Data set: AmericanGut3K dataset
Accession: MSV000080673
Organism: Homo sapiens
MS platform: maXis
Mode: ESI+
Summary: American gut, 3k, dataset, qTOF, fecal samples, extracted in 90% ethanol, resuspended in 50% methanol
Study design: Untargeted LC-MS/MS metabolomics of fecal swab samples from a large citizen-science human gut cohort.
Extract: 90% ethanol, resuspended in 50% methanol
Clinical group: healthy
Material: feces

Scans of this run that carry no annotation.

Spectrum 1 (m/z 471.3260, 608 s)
Ion m/z|INTENSITY
87.9759|7
140.0717|7
147.0135|8
158.9651|6
166.1390|8
200.9377|5
233.0260|17
265.0065|5
285.8087|7
299.0185|7
350.1346|5
406.1343|7
408.3507|7
409.2122|7
426.8061|5
428.9916|5
433.0018|7
435.1074|5
465.1247|8
468.2315|5
468.2933|8
468.3439|5
468.4141|7
469.2779|6
469.3174|14
471.3273|100

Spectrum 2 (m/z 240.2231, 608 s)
Ion m/z|INTENSITY
83.0873|36
85.0985|27
111.1178|31
144.0867|36
160.1109|18
198.2200|100

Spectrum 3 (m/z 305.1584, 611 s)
Ion m/z|INTENSITY
81.0732|10
91.0549|28
104.0084|5
151.0098|9
168.0348|10
170.0383|14
177.0155|8
190.0248|17
210.0986|9
210.1451|15
212.2321|15
259.0096|6
287.1777|10
303.1060|5
305.1578|100

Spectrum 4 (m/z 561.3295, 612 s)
Ion m/z|INTENSITY
124.0849|6
183.0654|6
244.0852|4
252.9188|4
270.9519|5
282.2745|9
286.9842|5
334.1886|4
355.1468|6
385.2425|5
394.3121|4
423.1908|6
429.9945|4
439.1683|5
466.4390|5
499.3541|4
513.3785|5
515.3118|25
516.3122|9
517.0190|4
519.2640|9
558.1324|4
558.2640|4
559.3854|87
559.5211|32
559.6029|4
559.6366|4
561.3264|100

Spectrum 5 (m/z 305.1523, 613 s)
Ion m/z|INTENSITY
87.9790|6
92.0612|7
148.0065|6
168.0313|5
169.0362|5
170.0297|7
186.0891|5
190.0200|19
212.2376|9
213.2458|6
222.9784|7
303.3004|6
305.1556|100

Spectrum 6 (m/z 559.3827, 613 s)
Ion m/z|INTENSITY
90.9759|7
124.0887|6
140.9043|6
157.1251|6
174.9962|5
209.0373|6
218.0235|6
221.0297|6
226.1119|6
261.1624|11
308.9254|6
322.9480|8
324.1168|8
425.2197|9
457.2666|6
469.3068|9
489.2153|6
511.3989|10
512.4075|7
512.5464|7
515.3108|6
516.3299|14
517.3056|6
517.7525|9
556.4202|12
556.5305|11
557.4324|9
559.3812|100

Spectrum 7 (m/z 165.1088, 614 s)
Ion m/z|INTENSITY
83.0636|26
106.0404|8
120.9629|7
123.0907|4
124.0872|58
125.0837|6
148.0875|45
163.1207|7
165.1113|100

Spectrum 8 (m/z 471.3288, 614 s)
Ion m/z|INTENSITY
88.0503|10
127.0352|9
135.1195|5
158.0207|6
158.9639|5
161.0180|11
175.1359|7
177.1666|8
184.8939|11
211.9031|5
233.0268|17
254.9863|6
333.1990|7
336.9140|7
369.2619|7
400.9985|5
405.1788|7
409.2373|8
430.9677|6
434.9765|6
451.2938|10
467.0464|8
468.2655|5
468.4231|9
468.5397|6
469.3743|6
471.3307|100

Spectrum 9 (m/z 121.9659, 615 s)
Ion m/z|INTENSITY
95.0622|2
121.9662|100

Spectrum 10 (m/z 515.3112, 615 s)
Ion m/z|INTENSITY
132.9632|47
158.9634|57
170.0280|47
176.0253|43
216.9175|43
243.1675|40
275.1017|51
298.6739|47
313.1683|38
342.7703|47
349.1807|66
354.9982|45
357.1689|49
357.2208|53
379.9689|43
399.0101|36
426.9741|40
449.2032|51
454.9725|60
464.9793|34
512.5071|38
513.3335|100
513.4041|53

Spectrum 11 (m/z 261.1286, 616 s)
Ion m/z|INTENSITY
90.9765|14
126.0267|6
200.1219|7
201.0730|8
238.0021|7
261.1317|100

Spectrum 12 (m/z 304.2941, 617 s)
Ion m/z|INTENSITY
80.9483|19
104.0071|21
147.0125|30
151.0113|36
156.0667|22
168.0349|56
170.0282|29
184.8920|14
190.0187|100
205.1777|21
212.2413|30
213.2470|14
234.0167|20
236.9887|20
242.2798|14
258.0074|36
288.1953|14
302.3071|53

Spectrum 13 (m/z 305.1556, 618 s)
Ion m/z|INTENSITY
91.0556|7
92.0606|10
106.0877|8
113.0640|10
138.0942|6
138.9038|6
151.0110|5
168.0436|12
170.0286|15
170.9631|5
189.9814|10
190.0218|19
191.0153|4
212.2402|17
248.7790|8
258.0094|6
303.3169|11
305.1564|100

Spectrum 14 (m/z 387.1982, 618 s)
Ion m/z|INTENSITY
82.9458|3
87.0474|9
175.0000|5
215.9193|2
216.9282|6
218.9231|3
283.0269|3
295.1782|4
341.0490|3
341.1869|14
342.2098|4
344.3818|3
351.0948|3
385.2100|4
385.2574|11
385.2866|12
387.1981|100

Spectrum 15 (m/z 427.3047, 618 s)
Ion m/z|INTENSITY
90.9764|7
98.9200|7
147.0138|6
147.9118|5
156.0695|6
162.9968|4
185.2000|9
190.9051|12
192.0371|5
216.0378|5
226.9547|5
288.9575|5
293.1333|7
341.1646|8
356.9753|5
357.1480|8
365.0987|6
367.1734|5
371.1474|6
381.8664|7
425.2096|6
425.3292|6
427.3008|100

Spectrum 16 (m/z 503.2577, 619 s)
Ion m/z|INTENSITY
147.0185|59
226.9536|22
230.9709|38
237.1021|30
249.0354|34
263.9515|34
274.9940|24
288.0009|21
301.0587|28
321.2858|22
350.3424|28
368.9880|27
377.0168|20
386.9966|23
389.2861|27
399.2364|37
436.9804|30
438.1953|28
453.9292|23
457.2728|39
458.2757|41
500.2977|23
500.5046|21
501.0625|34
501.3643|100

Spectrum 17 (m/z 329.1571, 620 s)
Ion m/z|INTENSITY
90.9771|34
107.9669|10
158.9652|25
165.1180|17
207.1171|7
240.2630|5
260.1264|6
260.9307|6
283.1435|6
310.3161|5
318.1361|10
327.2078|5
327.2428|7
329.1557|100

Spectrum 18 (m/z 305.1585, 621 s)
Ion m/z|INTENSITY
87.9651|4
90.9778|5
98.9193|3
103.9947|4
113.0622|3
150.0418|4
168.0369|15
170.0305|13
187.1101|3
190.0280|5
212.2346|7
213.2450|4
218.9122|3
238.9478|3
251.0105|3
258.0065|7
258.9896|5
261.8987|3
273.1048|3
303.1383|22
303.1812|5
305.1555|100

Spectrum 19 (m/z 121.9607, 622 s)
Ion m/z|INTENSITY
101.7286|100

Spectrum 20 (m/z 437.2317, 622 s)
Ion m/z|INTENSITY
98.9848|100
116.9952|17
117.0345|12
162.9977|17
164.0052|17
184.8906|7
213.0052|11
231.1669|8
233.0254|13
250.9797|9
255.0061|8
258.0222|15
275.0200|9
291.1152|9
320.1425|9
322.9908|15
325.9955|12
335.1777|12
341.9946|8
349.1750|8
351.1878|8
352.2148|16
366.9661|10
369.2324|8
371.1575|10
377.2581|13
434.4077|9
435.2173|7

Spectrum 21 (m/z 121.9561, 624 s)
Ion m/z|INTENSITY
95.0594|100
108.9460|91

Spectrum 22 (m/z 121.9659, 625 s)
Ion m/z|INTENSITY
94.0673|1
98.9512|1
103.9543|1
121.9662|100

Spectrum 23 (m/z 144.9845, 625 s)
Ion m/z|INTENSITY
121.9661|100
123.9638|2
131.9617|10
144.9822|18

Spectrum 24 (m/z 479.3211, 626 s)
Ion m/z|INTENSITY
98.9901|7
124.9316|3
133.0888|3
137.0589|3
140.0690|3
168.0558|3
226.7901|4
226.9437|4
262.1025|3
299.3047|3
310.9295|3
310.9608|3
311.1320|10
341.0234|4
368.0538|4
372.9626|4
429.3040|3
431.3459|4
433.2456|4
442.3030|4
476.4399|3
477.3004|3
477.4081|3
477.4376|3
479.3267|100

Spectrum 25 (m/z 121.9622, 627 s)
Ion m/z|INTENSITY
80.9412|85
98.9461|100
120.1400|96

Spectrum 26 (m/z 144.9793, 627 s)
Ion m/z|INTENSITY
121.9663|100
123.9649|2
131.9614|11
144.9817|33

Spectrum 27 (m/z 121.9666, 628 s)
Ion m/z|INTENSITY
80.9430|2
121.9663|100

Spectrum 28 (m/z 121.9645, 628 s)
Ion m/z|INTENSITY
103.9569|5
121.9666|100

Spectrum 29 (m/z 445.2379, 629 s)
Ion m/z|INTENSITY
106.9673|3
137.0513|4
148.0101|5
190.9668|3
217.9233|4
261.1640|9
333.1134|4
341.2025|5
376.9385|3
381.0170|4
399.2387|13
401.2122|4
427.3526|3
443.2970|69
443.3916|4
445.2427|100

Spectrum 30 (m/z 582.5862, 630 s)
Ion m/z|INTENSITY
87.0460|10
87.9761|5
135.1071|4
156.9889|7
158.9641|5
189.1139|6
237.0441|5
238.9503|5
245.1116|5
250.9018|4
281.2917|24
282.2810|100
283.2857|11
284.2821|5
285.1693|7
299.3044|24
330.9993|6
372.1930|6
375.9666|6
444.9812|5
461.3033|5
537.5362|47
538.5562|8
558.0410|8
558.3592|5
579.0677|5
579.2778|5
580.6159|7
